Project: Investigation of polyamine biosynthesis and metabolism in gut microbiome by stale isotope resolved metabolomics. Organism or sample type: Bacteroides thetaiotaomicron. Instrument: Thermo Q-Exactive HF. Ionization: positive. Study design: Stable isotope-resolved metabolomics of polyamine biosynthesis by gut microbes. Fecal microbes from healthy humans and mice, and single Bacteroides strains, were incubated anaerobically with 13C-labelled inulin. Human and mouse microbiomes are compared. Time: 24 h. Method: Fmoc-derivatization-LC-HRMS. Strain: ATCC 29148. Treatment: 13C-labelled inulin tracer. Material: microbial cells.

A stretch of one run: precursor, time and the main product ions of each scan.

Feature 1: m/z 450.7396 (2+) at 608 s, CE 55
- strong [>20%]: 178.0779 179.0858
- weak [<20%]: 70.0659 165.0701 166.0736 167.0377 176.0383 177.0220 178.0541 179.0568 180.0890 183.0332 196.0645 201.0439 204.0335 222.0439 223.0475 239.0157 240.0548 241.0538 245.0604 253.0538 255.0871 273.0446

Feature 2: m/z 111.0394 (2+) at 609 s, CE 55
- strong [>20%]: 52.5045 52.9139 53.8539 53.9905 60.3832 61.0372 65.8771 65.9357 66.6243 68.5766 70.9426 71.4933 71.5222 71.5855 74.3980 74.5898 77.7393 81.0222 81.1200 87.8674 88.0047 104.7184 197.2558 203.8876 203.8987

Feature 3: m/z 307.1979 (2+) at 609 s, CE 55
- strong [>20%]: 57.0708 107.0497 164.1071 178.0780 179.0856 192.1384 194.1178 203.1864 304.8636
- weak [<20%]: 55.0551 56.9656 65.8333 67.0550 68.5426 71.0863 71.3354 71.4390 80.0501 81.0705 93.0705 95.0862 107.0862 109.1017 112.5649 112.6405 113.9642 122.0602 126.5142 163.1116 165.1276 195.1214 203.1750 376.0104 432.0364 462.5892 466.4937

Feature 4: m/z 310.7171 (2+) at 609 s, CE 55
- strong [>20%]: 81.0705 93.0705 95.0861 100.0249 107.0861 109.1015 118.0354 123.0406 178.0778 179.0857
- weak [<20%]: 55.0551 57.0708 67.0551 69.0706 72.0816 77.0092 82.0145 86.0970 91.0549 101.0257 105.0704 119.0860 121.1016 123.1170 131.0857 133.1015 135.1171 141.0511 145.1013 147.1170 149.0599 159.1171 161.1326 173.1326 180.0889 203.1794

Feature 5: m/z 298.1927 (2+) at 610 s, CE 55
- strong [>20%]: 56.9656 67.0552 81.0704 93.0704 95.0861 107.0859 121.1017 178.0784 179.0856
- weak [<20%]: 55.0552 57.0708 64.4754 69.0708 71.3605 71.3908 79.0551 83.0863 91.0550 97.9922 105.0707 109.1017 116.0023 119.0862 123.1176 131.0861 133.1019 135.1168 145.1016 147.1175 159.1172 161.1329 165.0699 171.1172 230.1508 236.6653 304.8804

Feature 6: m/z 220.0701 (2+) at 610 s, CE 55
- strong [>20%]: 178.0779 179.0859 192.0334 210.0440
- weak [<20%]: 56.9656 69.0707 81.0706 91.0548 93.0705 95.0861 105.0704 107.0859 109.1017 111.0809 119.0859 121.0650 121.1013 123.0809 131.0858 133.1014 135.1171 145.1013 147.1170 159.1169 161.1328 180.0891 181.0177 183.0332 193.0369 194.0491 201.0435 201.1636 203.1434 212.0597 233.0596 241.0543

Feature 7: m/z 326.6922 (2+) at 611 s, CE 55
- strong [>20%]: 72.9379 81.0705 95.0861 107.0861 109.1017 113.9641 119.0859 121.1014 131.9744 154.9903 159.1167 179.0862 180.0890
- weak [<20%]: 56.5680 57.0707 67.0550 69.0706 79.0548 90.9483 93.0704 105.0702 112.9670 123.1171 130.0652 130.9776 133.1013 135.1167 145.1011 147.1169 157.1009 161.1325 171.1170 173.1327 175.1480 178.0779 304.8735

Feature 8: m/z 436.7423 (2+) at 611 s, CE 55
- strong [>20%]: 178.0778 179.0858
- weak [<20%]: 67.0551 81.0705 93.0703 95.0861 105.0705 107.0860 109.1016 111.0808 119.0857 121.1015 123.1171 131.0857 133.1014 135.1171 143.0856 145.1014 147.1169 149.1325 157.1015 159.1168 161.1327 169.0762 171.1169 173.1326 180.0891 185.1328 192.0335 194.0490 199.1481 210.0443 212.0593 501.3264 513.3265 531.3359

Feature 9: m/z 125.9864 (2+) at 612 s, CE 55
- strong [>20%]: 84.9604 102.9708
- weak [<20%]: 56.9657 58.1615 65.9930 65.9988 66.0204 68.6126 71.9527 77.4904 84.9277 88.3820 88.5778 120.9812 125.9866 143.9971 166.5373 197.3257 199.0421 203.1300 203.1419 221.3076

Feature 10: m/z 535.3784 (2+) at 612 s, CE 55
- strong [>20%]: 81.0706 93.0704 95.0861 107.0860 109.1016 119.0860 121.1014 133.1013 135.1170 147.1170 159.1171 161.1326 179.0858 202.5241 483.3155 495.3148 501.3253 513.3258 531.3361 532.3402
- weak [<20%]: 105.0704 123.1173 145.1013 149.1326 173.1328 175.1485 178.0777 187.1484 189.1639 201.1639 304.8713 361.2057 502.3282 514.3284 549.3481 554.3514

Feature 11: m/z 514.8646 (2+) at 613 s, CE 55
- strong [>20%]: 81.0706 93.0705 95.0861 105.0704 107.0860 109.1016 119.0859 121.1018 123.1172 133.1012 135.1170 145.1015 147.1171 159.1172 161.1328 173.1329 178.0779 179.0858 483.3155 495.3153 501.3254 513.3253 531.3356 532.3390
- weak [<20%]: 91.0549 149.1326 175.1481 180.0890 189.1644 201.1635 227.1798 497.2939 499.3114 529.3191 549.3480 554.3518

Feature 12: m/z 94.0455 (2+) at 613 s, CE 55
- strong [>20%]: 53.0395 55.0551 67.0550 71.0299 91.0017 91.0548 105.0455 121.9582 130.9585 148.9689
- weak [<20%]: 60.5855 63.3270 66.1481 66.2297 68.9208 70.0899 71.1968 77.0394 96.0531 98.4530 100.3800 107.6127 110.9867 123.9551 124.8615 132.9556 150.9659 171.9847 178.1669 178.8304

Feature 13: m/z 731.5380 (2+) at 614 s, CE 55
- strong [>20%]: 107.0860 109.1017 119.0859 133.1014 147.1171 179.0859 495.3156 501.3255 513.3259 531.3360 532.3397
- weak [<20%]: 105.0704 121.1016 123.1171 131.0856 135.1171 145.1016 149.1327 157.1015 159.1169 161.1326 173.1327 175.1484 178.0781 187.1486 189.1640 201.1637 476.3405 477.3046 483.3143 497.2939 502.3287 514.3290 536.3421 549.3465 554.3520

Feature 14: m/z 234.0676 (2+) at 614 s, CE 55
- strong [>20%]: 178.0779 179.0859 204.0334 222.0439
- weak [<20%]: 55.0551 56.9656 57.0708 81.0706 91.0549 93.0705 95.0860 105.0703 107.0860 109.1016 119.0858 121.1015 130.0655 131.0857 133.1012 145.1013 147.1168 159.1170 161.1324 165.0701 175.1484 180.0891 186.0234 204.6659 205.0374 215.1795 223.0467 227.0493 240.0544 241.0546 245.0605 304.8664

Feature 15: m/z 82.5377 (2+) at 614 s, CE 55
- strong [>20%]: 56.9656 71.0298
- weak [<20%]: 55.0551 55.6851 56.4315 58.5055 65.7498 65.8216 66.7233 67.5107 68.5354 68.6170 68.6189 68.7544 69.6038 71.3016 71.5062 71.5302 72.0286 74.3226 74.3608 76.5159 77.4546 79.0186 80.0351 80.0581 80.4114 80.5355 81.0153 82.5378 88.0237 100.0250 118.0356 159.7660

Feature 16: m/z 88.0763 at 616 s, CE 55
- strong [>20%]: 88.0763
- weak [<20%]: 61.0115 70.0658

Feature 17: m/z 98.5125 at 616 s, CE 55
- strong [>20%]: 56.9657
- weak [<20%]: 56.9188 56.9431 58.9265 66.0664 68.9146 70.0659 72.9379 81.0708 87.0048

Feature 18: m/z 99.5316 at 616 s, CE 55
- strong [>20%]: 58.0296 69.0343
- weak [<20%]: 56.8962 60.8991 69.9725 71.0499 82.0660 88.0811

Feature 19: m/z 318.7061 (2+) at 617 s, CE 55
- strong [>20%]: 56.9656 81.0706 93.0705 95.0861 97.9919 107.0861
- weak [<20%]: 67.0550 69.0707 71.5566 79.0550 105.0704 109.1017 116.0024 119.0859 121.1016 123.1173 131.0861 133.1014 135.1172 139.0180 145.1015 147.1170 149.1326 156.0808 157.1016 159.1171 161.0487 161.1330 173.1327 175.1482 179.0859 201.1639 230.1512 239.1560 343.1939 379.2150

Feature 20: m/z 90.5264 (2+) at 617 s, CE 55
- strong [>20%]: 65.0394 72.0451 72.9379 87.0046 113.9640 115.9644 116.9724 131.9745
- weak [<20%]: 53.5628 56.9656 63.7447 66.1757 66.2215 66.2374 68.8969 68.9031 68.9117 68.9669 70.2773 71.7376 71.7444 71.7579 74.8030 88.0048 97.0100 98.5124 101.6431 110.7248 113.2440 117.9603 123.0792 129.0173 134.5364 152.5122

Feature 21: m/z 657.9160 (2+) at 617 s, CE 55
- strong [>20%]: 178.0780 179.0858
- weak [<20%]: 99.0446 116.0098 162.0261 162.5957 180.0369 180.0892 203.0526 248.2614 253.0537 271.0648 273.0433 354.0002 483.3135 495.3161 497.2943 501.3258 502.3270 513.3251 514.3283 531.3358 532.3386 549.3477 554.3524 577.3426 683.0808 698.3528

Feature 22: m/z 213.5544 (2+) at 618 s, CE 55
- strong [>20%]: 178.0780 179.0862 180.0890 222.0441
- weak [<20%]: 56.9657 59.9161 63.3962 72.0817 83.0862 84.9603 86.0972 88.0765 91.0549 99.2861 102.9709 107.0500 111.0080 129.0701 141.0702 143.0858 156.0934 157.1016 159.9730 165.0702 166.0782 171.1172 177.0702 183.1170 203.8123 204.0337 223.0479 227.0494 240.0546 245.0602 304.8741 376.5833

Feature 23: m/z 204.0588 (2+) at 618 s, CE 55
- strong [>20%]: 56.9656 89.0426 178.0779 179.0859 241.0537 273.0436
- weak [<20%]: 61.0115 81.0705 84.0451 85.9920 87.0270 91.0548 95.0861 105.0704 107.0860 109.1017 113.9640 119.0860 121.1016 130.0178 131.9747 133.1012 146.0603 147.1169 149.0235 162.0264 180.0368 180.0890 242.0566 255.0330 259.0646 264.0704 274.0465 291.0542 296.0602 304.8740

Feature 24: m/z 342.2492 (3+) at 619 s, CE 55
- strong [>20%]: 81.0706 84.0815 88.0222 95.0862 102.0919 120.0578 123.1172 145.0498 179.0859 202.1075 283.2633
- weak [<20%]: 79.0551 80.0269 93.0372 99.0447 101.0238 104.9084 105.0704 107.0859 109.1018 119.0859 119.9942 121.1015 122.0097 122.0550 133.1014 135.9888 147.1171 149.0602 178.0780 191.1432 193.0893 205.1230 206.4579 284.2671 340.3214

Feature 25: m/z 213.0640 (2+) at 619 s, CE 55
- strong [>20%]: 178.0779 179.0860 222.0441
- weak [<20%]: 55.0550 56.9656 61.0115 68.4311 69.0706 70.0660 71.1746 72.0815 84.9604 87.0269 89.0426 91.0549 102.9708 107.0499 129.0703 131.9567 143.0859 149.9675 156.0940 157.1016 165.0700 166.0782 171.1172 177.0701 180.0892 204.0337 208.0843 223.0471 239.0152 240.0548 245.0600 268.9909 304.8708

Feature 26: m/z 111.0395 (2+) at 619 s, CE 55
- strong [>20%]: 61.0566 61.0690 66.1017 69.0706 70.9427 77.7343 81.1019 88.0050 96.5313 99.5129 107.5304 115.9644 116.6243 117.0442 121.8165 140.4468 203.9710 203.9811
- weak [<20%]: 52.1304 68.6138 71.5643

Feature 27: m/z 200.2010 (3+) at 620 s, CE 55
- strong [>20%]: 88.0763 145.1013 159.1170 178.0779 179.0860 192.0333 200.2010
- weak [<20%]: 55.0551 56.9656 57.0707 69.0706 71.0863 74.0608 74.0972 81.0704 83.0862 86.0970 91.0547 93.0704 95.0859 102.0919 115.9797 116.1073 117.0702 119.0857 131.0858 131.9744 149.9851 157.1012 172.0056 173.1327 180.0890 202.9629 202.9747 210.0443 304.8783

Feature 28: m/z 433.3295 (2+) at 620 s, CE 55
- strong [>20%]: 81.0706 102.0919 178.0780 179.0858 311.2945
- weak [<20%]: 65.9996 67.0550 70.0658 81.0263 84.0815 87.0449 95.0862 99.0446 104.9814 115.0396 123.1170 140.1438 145.0497 146.0485 151.9772 159.0655 164.0593 165.0699 180.0892 187.0755 202.1075 211.9328 216.1235 272.7277 312.2981 368.3526 537.2949 621.2861 648.3788 830.2537 830.3386

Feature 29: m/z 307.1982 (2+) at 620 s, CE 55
- strong [>20%]: 56.9656 79.0548 81.0705 93.0703 95.0860 107.0859 109.0651 113.9640 164.1073 165.1277 178.0777 179.0860 192.1381 194.1174 204.3535 204.3651 304.8670
- weak [<20%]: 55.0550 57.0706 68.5929 69.0706 71.0862 74.4845 77.5433 83.0861 86.3538 86.6245 119.0859 120.0575 121.1008 141.7440 143.0734 169.8974 178.7419 272.4395 389.1506

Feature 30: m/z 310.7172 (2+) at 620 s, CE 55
- strong [>20%]: 81.0705 93.0706 95.0861 100.0249 105.0703 107.0861 109.1016 118.0353 119.0858 123.0406 149.0597 159.1168 178.0779 179.0859
- weak [<20%]: 55.0552 67.0550 69.0706 79.0549 82.0144 91.0548 101.0256 121.1016 123.1171 131.0859 133.1012 135.1170 141.0508 145.1013 147.1170 157.1016 161.1324 171.1165 173.1326 201.1639 205.8911 304.8702

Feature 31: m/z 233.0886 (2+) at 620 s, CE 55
- strong [>20%]: 178.0779 179.0859 222.0440
- weak [<20%]: 55.0551 56.9656 81.0706 91.0547 93.0706 107.0496 107.0861 109.1015 119.0859 121.1017 130.0653 131.0858 133.1013 145.1013 149.1326 159.0921 159.1169 165.0704 172.0419 174.1281 175.1485 180.0810 180.0892 204.0331 206.1344 215.0495 240.0544 241.0161 241.0535 243.0446 261.0548 273.0442 304.8773

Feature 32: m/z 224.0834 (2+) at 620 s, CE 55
- strong [>20%]: 56.9656 178.0779 179.0859
- weak [<20%]: 61.0115 71.9526 79.0550 84.9604 85.9920 87.0270 89.0426 91.0549 93.0705 121.0652 130.0181 132.9592 155.9750 162.0263 165.0548 172.0647 174.0803 177.9566 180.0371 180.0892 184.0651 192.0913 202.0756 220.0862 226.0433 227.0225 241.0538 255.0331 259.0645 271.0280 271.0652 273.0436 291.0546

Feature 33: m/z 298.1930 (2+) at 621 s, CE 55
- strong [>20%]: 55.0550 56.9657 57.0707 67.0549 69.0707 81.0706 93.0705 95.0860 107.0859 109.1015 121.1014 147.1168 178.0780 179.0864 180.0892 202.1518 304.8816
- weak [<20%]: 68.3897 71.1479 71.2098 79.0550 80.7168 80.8077 83.0863 105.0702 116.0022 119.0860 123.1171 130.0656 133.1010 135.1170 139.1124 165.0698 267.9999 304.8604 372.6360

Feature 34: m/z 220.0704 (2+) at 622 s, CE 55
- strong [>20%]: 178.0779 179.0860 192.0334 210.0440
- weak [<20%]: 56.9656 67.0551 79.0549 81.0705 91.0550 93.0705 95.0861 105.0704 107.0861 109.1018 119.0860 121.0653 121.1016 123.0810 133.1015 135.1171 145.1016 147.1174 159.1169 161.1327 180.0891 181.0175 183.0331 193.0369 194.0492 201.0438 201.1642 203.1433 211.0477 212.0597 233.0600 241.0542

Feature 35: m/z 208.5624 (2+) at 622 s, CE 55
- strong [>20%]: 153.0701 178.0780 179.0860 181.0650
- weak [<20%]: 56.9656 61.8714 65.7508 67.0551 70.0659 71.1623 71.2666 81.0706 92.5962 93.0706 95.0862 103.0550 105.0706 107.0497 117.9600 121.0649 136.0075 149.0600 152.0621 154.0179 156.0873 162.0615 165.0701 172.0284 174.0981 180.0812 180.0894 188.0235 190.0392 192.0328 194.0735 195.0446

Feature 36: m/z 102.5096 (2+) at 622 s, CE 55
- strong [>20%]: 74.0244 74.0972 78.9977 95.0497 97.0081
- weak [<20%]: 50.5235 51.2366 53.0394 56.0584 56.9656 57.0618 58.0660 60.0336 60.9585 60.9874 60.9904 61.0104 65.8004 65.8118 65.8361 65.8381 65.9186 68.4955 70.9832 71.3273 71.3803 74.0609 77.5173 77.5201 79.0185 92.5519 107.9809 111.7273 120.0243 139.8552 148.5895

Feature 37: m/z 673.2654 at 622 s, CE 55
- strong [>20%]: 178.0779 179.0858
- weak [<20%]: 70.0659 86.0719 114.0666 116.0711 177.0707 180.0891 203.1968 304.8712

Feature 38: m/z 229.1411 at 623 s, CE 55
- strong [>20%]: 56.9657 172.0283 178.0780 179.0860
- weak [<20%]: 57.0708 65.9774 67.0550 70.0660 79.1147 85.9920 95.0860 99.0082 105.0705 107.0496 108.0532 119.1294 120.0814 121.0485 145.1006 148.0529 154.0176 154.9906 159.1169 171.1175 177.0337 180.0893 188.0233 190.0389 192.0329 195.0446 206.0669 208.0494 229.1416

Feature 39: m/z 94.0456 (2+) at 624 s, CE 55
- strong [>20%]: 50.9958 53.0395 58.8492 66.1143 67.0550 68.5354 70.4455 71.0298 71.3242 74.3495 76.5883 77.0395 80.0350 91.0017 91.0549 92.0000 101.5764 105.0451 121.9584 125.1010 130.9587 148.9690 150.9665 165.5949
- weak [<20%]: 58.7056 65.8261 68.4873 68.7162 69.8071 74.3129 77.4490 79.3316 82.0068 111.6594 116.8771 186.4283

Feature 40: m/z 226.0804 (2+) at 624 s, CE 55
- strong [>20%]: 56.9656 178.0780 179.0861 180.0893
- weak [<20%]: 57.0707 60.9586 67.0550 69.0707 71.3893 71.3964 71.4241 74.3945 79.0550 81.0707 84.9604 89.0426 91.0386 91.0551 95.0862 102.1144 109.1016 128.9735 134.0969 146.9843 176.0871 181.0925 203.4445 204.0822 206.0485 206.0668 220.7507 222.0441 241.0546 269.1928 273.0440 304.8807
